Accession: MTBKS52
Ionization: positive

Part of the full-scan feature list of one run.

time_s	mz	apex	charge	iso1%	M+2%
266	117.945	1.0e1	-	-	-
266	141.960	4.4e1	-	-	-
266	186.958	3.3e1	-	-	-
267	158.006	2.9e1	-	-	-
267	580.136	1.1e1	-	-	-
268	143.961	9.1e0	-	-	-
269	110.024	1.8e1	-	-	-
269	115.969	1.1e1	-	-	-
270	801.157	1.9e1	-	-	-
270	771.157	1.8e1	-	-	-
270	117.938	9.4e0	-	-	-
271	653.101	4.5e1	-	-	-
272	201.130	7.1e0	-	-	-
272	177.058	6.1e0	-	-	-
273	435.100	1.7e1	-	-	-
273	154.997	1.4e1	-	-	-
274	186.958	3.7e1	-	-	-
274	142.963	6.1e0	-	-	-
275	117.940	1.0e1	-	-	-
276	302.195	1.2e1	-	-	-
276	143.120	9.6e0	-	-	-
278	347.152	4.1e1	-	-	-
278	158.003	3.6e1	-	-	-
278	363.125	9.1e0	-	-	-
278	171.154	6.1e0	-	-	-
279	340.066	2.9e1	-	-	-
279	593.103	2.3e1	-	-	-
279	359.128	2.8e1	-	-	-
279	669.123	2.7e1	-	-	-
279	159.969	9.1e0	-	-	-
279	112.957	7.1e0	-	-	-
279	578.123	6.1e0	-	-	-
280	323.115	5.8e1	-	-	-
280	141.965	4.2e1	-	-	-
280	111.985	1.8e1	-	-	-
280	102.018	1.7e1	-	-	-
281	787.149	3.4e1	-	-	-
281	577.094	1.4e1	-	-	-
281	115.964	1.3e1	-	-	-
281	110.023	1.2e1	-	-	-
